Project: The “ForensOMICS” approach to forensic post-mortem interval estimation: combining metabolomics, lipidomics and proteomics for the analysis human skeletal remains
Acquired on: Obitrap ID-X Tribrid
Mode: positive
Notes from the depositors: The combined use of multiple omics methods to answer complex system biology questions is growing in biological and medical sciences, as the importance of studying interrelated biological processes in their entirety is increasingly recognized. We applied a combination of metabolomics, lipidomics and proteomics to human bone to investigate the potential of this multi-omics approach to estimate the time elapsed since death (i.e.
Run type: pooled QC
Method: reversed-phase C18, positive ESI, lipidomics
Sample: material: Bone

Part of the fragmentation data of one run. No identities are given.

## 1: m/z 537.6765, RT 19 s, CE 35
strong (>30%): 533.7841 433.1058 431.9569 383.0958 266.3266 174.1681 133.0856 105.1450 89.0594

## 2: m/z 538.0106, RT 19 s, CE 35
strong (>30%): 428.9163 333.3785 246.0346 227.8470 214.9712 177.1114 173.9831 161.9781 133.0857 89.0592

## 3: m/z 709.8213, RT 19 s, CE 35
strong (>30%): 692.4674 664.4595 177.1124 133.0862 89.0600
medium (5-30%): 616.0191 609.9437 496.2740 495.2700 442.1334 437.8058 317.7669 236.1402 131.9904 124.0810 123.8860

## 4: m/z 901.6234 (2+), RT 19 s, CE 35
strong (>30%): 173.4620
medium (5-30%): 714.0550 367.1510 325.1513 227.6366 204.5109 197.8020 181.0498 161.4854

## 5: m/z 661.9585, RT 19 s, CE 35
strong (>30%): 639.9512 425.2760 389.9335 338.0530 323.1268 303.2010 249.9823 147.9659 133.0856 107.9459 104.8793 89.0593

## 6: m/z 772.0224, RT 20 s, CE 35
strong (>30%): 761.9991 748.4869 569.7602 299.3456 155.9603 150.0103 146.1112 142.0050 133.0853 97.1010 89.0594

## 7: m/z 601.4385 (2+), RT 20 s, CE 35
strong (>30%): 173.4620 133.0854
medium (5-30%): 604.8931 417.2575 409.6487 372.0805 341.9108 314.0534 283.5499 271.2192 244.0859 233.9197 221.1378 177.1117 164.9201 143.8036 138.6606 134.0883

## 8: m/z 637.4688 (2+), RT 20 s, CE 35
strong (>30%): 173.4639 173.4548
medium (5-30%): 978.3788 507.7034 399.1874 395.0685 271.7958 242.8385 239.3976 234.0161 226.1687 222.6410 222.5072 207.8339 197.8226 170.8286 165.2217 133.0853

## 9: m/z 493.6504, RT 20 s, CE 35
strong (>30%): 488.6640 111.8922 89.0594 86.1113 73.0283 72.9275

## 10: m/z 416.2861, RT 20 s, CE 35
strong (>30%): 319.2614 255.1500 239.2253 229.0439 164.9202 87.9047 73.0279

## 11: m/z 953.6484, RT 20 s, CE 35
strong (>30%): 947.5270 445.8209 410.1263 350.3669 260.2563 239.0837 174.1941 149.0465 141.1112 136.0956 117.9800 108.9475

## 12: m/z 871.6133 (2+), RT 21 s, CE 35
strong (>30%): 173.4639 173.4543
medium (5-30%): 1689.7336 1645.5100 606.5208 383.2395 226.9357 147.8378 144.7364

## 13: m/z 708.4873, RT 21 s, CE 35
strong (>30%): 708.4965 663.4588 551.3314 495.2689 439.2037
medium (5-30%): 691.4647 607.3953 553.5710 383.1417 319.9324 302.2540 277.2181 243.0026 169.9476 162.8668 133.0863 101.1245 89.0598

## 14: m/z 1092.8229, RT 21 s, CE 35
strong (>30%): 513.5510 490.5217 428.4018 414.9762 396.1045 311.7241 279.2972 260.0024 225.7623 209.0887 160.0582 154.9839 146.9932

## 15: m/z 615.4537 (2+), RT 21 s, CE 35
strong (>30%): 387.7161 275.8968 173.4659 173.4563 147.3699 147.3600 147.3490 147.3405 133.0857
medium (5-30%): 984.0421 640.7229 359.9212 358.6676 320.2878 293.6038 283.1554 210.5677 147.3316

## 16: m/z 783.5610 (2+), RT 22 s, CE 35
strong (>30%): 173.4659 173.4561
medium (5-30%): 1522.0574 1521.0631 722.6475 406.3734 337.0173 224.7969 210.5995 157.2819 133.0858 131.8320

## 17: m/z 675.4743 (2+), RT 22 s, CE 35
strong (>30%): 173.4601 147.3549
medium (5-30%): 721.4807 696.6855 584.5616 575.5591 550.0374 494.1706 489.0501 358.2010 231.1789 184.4446 180.0673 147.3841 147.3738 147.3652 147.3454 133.0854

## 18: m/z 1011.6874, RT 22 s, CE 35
strong (>30%): 962.5449 809.5938 707.0093 507.3339 390.2622 251.3142 234.7560 120.9249 108.1027

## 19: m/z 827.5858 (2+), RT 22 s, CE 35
strong (>30%): 173.4648 173.4553
medium (5-30%): 1428.6505 686.0627 380.7495 170.0108 166.4197 166.3092 162.0036 151.7363

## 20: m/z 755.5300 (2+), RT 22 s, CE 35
strong (>30%): 173.4633
medium (5-30%): 1491.3690 1310.6591 1098.8082 1032.4227 646.7658 635.7573 174.1980 173.4537 160.6548 160.3462 158.1791

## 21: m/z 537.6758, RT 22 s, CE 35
strong (>30%): 464.6982 454.3846 376.1119 174.1967 133.0856 128.9511 101.0135 89.0594 76.8929

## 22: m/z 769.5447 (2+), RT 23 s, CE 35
strong (>30%): 221.1378 177.1117 173.4661 173.4564 133.0854
medium (5-30%): 979.5495 775.4446 606.8915 571.2001 389.7823 385.3691 341.3410 283.1748 251.6639 251.1302 243.1509 229.6513 131.0698

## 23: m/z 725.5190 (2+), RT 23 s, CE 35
strong (>30%): 173.4621 133.0854
medium (5-30%): 997.8212 978.5140 500.7213 351.0293 347.7851 299.1673 289.6188 221.1375 218.0791 179.8853 178.1147 177.1117 175.0970 173.4518 173.4040 152.7492

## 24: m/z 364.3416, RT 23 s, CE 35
strong (>30%): 358.8061 311.1976 300.2432 182.1226 164.9195 140.1806 106.0783

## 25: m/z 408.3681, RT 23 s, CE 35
strong (>30%): 337.8504 321.7660 292.3195 225.7839 195.1227 136.8463 124.8486

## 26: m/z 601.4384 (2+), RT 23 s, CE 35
strong (>30%): 173.4617 133.0854
medium (5-30%): 1121.2186 1031.1534 579.8806 538.2882 416.2591 365.4094 336.1689 220.2282 177.1119 164.9195 159.1593 150.6903 149.6332 139.1458 138.0787 129.8439

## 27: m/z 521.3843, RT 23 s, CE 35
strong (>30%): 495.1032 297.2837 210.1966 191.9660 164.9202 133.0857 105.0696 89.0594

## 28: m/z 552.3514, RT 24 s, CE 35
strong (>30%): 173.4635
medium (5-30%): 344.9437 216.4813 173.4545 149.5261 143.8025 133.0856 119.2595 93.7296 89.0594 75.4056

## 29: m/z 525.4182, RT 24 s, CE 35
strong (>30%): 525.4172 351.4026 306.8507 293.0237 164.9202 133.0855 89.0593 87.0438
medium (5-30%): 188.1659 71.0655

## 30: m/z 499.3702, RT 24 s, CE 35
strong (>30%): 269.0472 248.2670 164.9199 105.0693 90.9764 89.0594
medium (5-30%): 348.2065 332.2339 312.1087 261.8488 101.1224 86.1105

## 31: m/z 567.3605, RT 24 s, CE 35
strong (>30%): 508.3978 462.5053 340.1989 322.0268 243.1490 139.0544 106.8969 89.0595

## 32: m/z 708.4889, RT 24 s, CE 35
strong (>30%): 708.4967 663.4590 607.3936 495.2693 439.2045
medium (5-30%): 685.0579 552.0405 551.3298 488.2738 383.1414 347.3613 277.2158 133.0863 89.0598

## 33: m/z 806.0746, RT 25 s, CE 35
strong (>30%): 559.4864 545.5068 385.3784 227.2534 178.1437 159.9674 144.0808 133.0855 89.0593

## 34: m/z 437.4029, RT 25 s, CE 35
strong (>30%): 416.0690 373.9403 261.0993 241.0260 232.9077 214.9289 164.9204

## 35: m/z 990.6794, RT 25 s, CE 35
strong (>30%): 565.3450 260.8083 243.8018 219.9299 173.1185 140.9331 115.0832

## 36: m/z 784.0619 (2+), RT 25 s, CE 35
strong (>30%): 173.4664 173.4568
medium (5-30%): 1264.8621 873.8223 862.1733 586.3900 436.4886 198.5382 190.0380 178.2890 169.6506 145.3571 132.3708

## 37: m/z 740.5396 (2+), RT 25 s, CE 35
strong (>30%): 173.4595
medium (5-30%): 1434.9769 964.4610 814.1404 470.6790 454.4403 454.3947 219.5753 196.0731 157.6658 152.5240 144.8899 133.0854 132.4322 128.2679 126.9970

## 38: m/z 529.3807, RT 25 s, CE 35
strong (>30%): 434.6803 225.2546 133.0853 117.9731 94.9074 91.9454 89.0594

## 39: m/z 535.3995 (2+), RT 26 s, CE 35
strong (>30%): 173.4667 173.4571
medium (5-30%): 578.3267 537.3411 505.7574 365.8338 230.0128 188.3858 177.1116 174.9234 169.9448 165.2057 151.3994 133.0856
weak (<5%): 134.6638 132.7680 112.5748

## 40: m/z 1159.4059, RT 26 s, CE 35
strong (>30%): 857.6724 683.0612 286.1331 198.0047 197.2023 174.1617 164.9210 160.9044 146.8334 134.8891

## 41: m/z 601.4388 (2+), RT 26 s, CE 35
strong (>30%): 173.4660 173.4570 133.0855
medium (5-30%): 829.2747 595.8894 591.5429 494.6880 417.2584 370.7234 278.2014 268.3545 263.8127 216.7261 199.0348 180.0248 150.6740 143.3325 140.9782

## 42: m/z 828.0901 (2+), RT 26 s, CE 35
strong (>30%): 173.4603
medium (5-30%): 1557.6985 1324.5560 1052.0846 828.0853 780.2626 680.0463 675.9760 672.9062 575.2144 525.0935 400.3886 319.0150 268.7551 188.6787 151.3282 138.0953 136.1321

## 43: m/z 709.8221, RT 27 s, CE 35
strong (>30%): 664.4592 496.2690 495.2677 420.8597 383.1447 216.1474 133.0863 89.0600

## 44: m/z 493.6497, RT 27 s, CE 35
strong (>30%): 271.9611 190.7751 133.0856 89.0593 74.0193

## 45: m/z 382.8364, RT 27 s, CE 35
strong (>30%): 164.9201
medium (5-30%): 188.1437 136.0404 118.8417 115.0747

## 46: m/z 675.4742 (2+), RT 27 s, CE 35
strong (>30%): 173.4665 173.4569
medium (5-30%): 922.6936 454.5154 337.2587 311.9545 192.7792 180.8940 176.9195 170.3429 149.1448 148.7351 136.2540 133.0856 125.2738

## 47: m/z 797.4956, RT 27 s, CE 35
strong (>30%): 326.9631 288.7077 184.2095 145.0307 139.0128 135.1798 133.0855 125.1503 89.0594

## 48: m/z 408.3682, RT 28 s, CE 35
strong (>30%): 270.0326 195.1220 170.9882 132.8459 126.1153 89.0596 71.0854

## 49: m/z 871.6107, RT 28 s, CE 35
strong (>30%): 782.9612 520.3092 487.2945 441.4094 396.8718 343.7370 213.9511 139.8746 127.0119 97.8934 93.8889

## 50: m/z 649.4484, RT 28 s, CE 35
strong (>30%): 649.4473
medium (5-30%): 629.1202 481.3439 418.4318 413.1472 407.8745 403.0153 265.1318 254.1528 205.0119 138.0845 87.0005

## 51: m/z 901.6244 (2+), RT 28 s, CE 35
strong (>30%): 603.5344 173.4651 173.4550
medium (5-30%): 1803.2423 1405.8301 1336.9879 1130.2755 1102.0938 856.5133 542.6655 536.2989 478.1092 408.8235 393.6241 279.0428 200.9693 173.4445 147.5276

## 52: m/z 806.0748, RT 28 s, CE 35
strong (>30%): 752.3947 733.2222 444.9775 421.9016 338.2122 329.8986 311.1524 302.8481 270.7066 133.0853 111.0248 102.9434 101.0674 98.0847 98.0250 89.0593
medium (5-30%): 87.0439

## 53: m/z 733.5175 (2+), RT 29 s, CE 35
strong (>30%): 173.4658 173.4561
medium (5-30%): 1433.0280 601.9523 535.3762 250.6188 247.7509 234.5014 230.3359 227.4228 214.3346 213.1877 177.1124 176.8945 175.6659 150.0913 146.6834 133.0857

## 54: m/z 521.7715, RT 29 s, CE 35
strong (>30%): 520.0148 317.3693 278.8442 133.0857 132.1127 89.0593

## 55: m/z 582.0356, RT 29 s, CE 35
strong (>30%): 337.9132 330.7243 243.2978 177.1115 172.0453 133.0856 117.1196 89.0594

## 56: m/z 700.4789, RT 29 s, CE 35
strong (>30%): 133.0863 89.0600 87.0442
medium (5-30%): 177.1121

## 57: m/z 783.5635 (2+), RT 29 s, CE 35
strong (>30%): 1502.2986 173.4646 173.4551
medium (5-30%): 1249.6436 1202.4666 738.6448 442.4035 309.4490 289.7141 256.5994 251.2028 250.9746 228.7358 168.7220 160.3438 146.6109 133.0857 132.2047

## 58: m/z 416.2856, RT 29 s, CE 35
strong (>30%): 320.3291 164.9202 112.1169 97.8646 97.0794 79.0886

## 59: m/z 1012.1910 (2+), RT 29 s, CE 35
strong (>30%): 173.4646 173.4552
medium (5-30%): 1416.4077 1240.3613 983.6478 935.7037 675.5366 511.8035 215.3743 168.2550

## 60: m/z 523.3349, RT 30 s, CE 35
strong (>30%): 211.8934 211.0427 167.0580 166.0156 89.0594 76.1022

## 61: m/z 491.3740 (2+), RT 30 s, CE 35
strong (>30%): 177.1115 173.4595 133.0855
medium (5-30%): 933.6500 804.6550 804.2316 675.3406 530.5886 467.3868 308.0218 288.9228 288.4051 262.8103 229.6511 224.3288 217.0939 199.1253 182.1691

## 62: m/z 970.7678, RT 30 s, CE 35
strong (>30%): 508.3978 484.4767 447.3857 333.9525 279.3030 186.1069 179.0692 132.0970

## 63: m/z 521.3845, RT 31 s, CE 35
strong (>30%): 415.3979 395.9144 274.8080 222.8535 216.7588 176.8164 169.8450 164.9196 150.8985 147.1587 133.0855 89.0595 86.0591

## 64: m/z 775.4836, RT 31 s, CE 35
strong (>30%): 555.7446 207.8361 139.0805 116.9098 101.0385 100.0510 94.9881 92.1224 89.0592

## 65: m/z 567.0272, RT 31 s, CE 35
strong (>30%): 531.7169 463.4510 431.8217 355.1248 248.0444 193.9968 160.0292 89.0592 85.0153

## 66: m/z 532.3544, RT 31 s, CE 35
strong (>30%): 515.3577 403.2321 285.2336 277.2161 233.1892 177.1119 133.0857 121.0642 89.0593
medium (5-30%): 310.1347 213.0604

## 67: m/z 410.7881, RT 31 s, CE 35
strong (>30%): 282.2508 133.0854 89.0596 80.9475

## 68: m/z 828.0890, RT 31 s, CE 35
strong (>30%): 753.1818 562.6003 417.9388 410.1624 338.0076 283.1737 271.1967 169.0195 157.0249 141.1747

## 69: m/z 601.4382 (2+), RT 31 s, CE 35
strong (>30%): 173.4660 173.4564 133.0854
medium (5-30%): 1181.1528 982.2523 834.4991 773.7733 761.0615 705.3710 693.9368 678.4040 657.1171 496.1788 467.9406 419.6522 417.2584 226.0562 177.1118

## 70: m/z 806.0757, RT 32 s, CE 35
strong (>30%): 741.3931 308.1010 276.9199 228.0205 215.0717 177.9335 169.1156 149.0940 138.1679 133.0857 120.1627 102.1356 89.0594
medium (5-30%): 92.9100

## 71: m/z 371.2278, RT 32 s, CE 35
strong (>30%): 215.9784 174.0660 172.9123 155.0164 147.0650 129.0546 111.0439 109.9307 100.0449 75.9256 64.9961 64.9340

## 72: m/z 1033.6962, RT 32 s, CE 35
strong (>30%): 763.3034 715.8290 429.6610 394.9173 292.9417 217.2632

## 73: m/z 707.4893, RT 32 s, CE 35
strong (>30%): 663.4570 607.3936 495.2688
medium (5-30%): 691.4670 551.3315 482.2303 439.2047 383.1432 327.0785 277.2159 233.1911 198.0322 133.0863 89.0598

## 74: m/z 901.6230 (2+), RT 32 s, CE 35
strong (>30%): 173.4610
medium (5-30%): 1632.5155 1474.4651 1410.4849 1407.1464 1282.4457 600.6391 596.0658 523.8615 473.7038 225.8239 208.9698 183.6016 157.4323
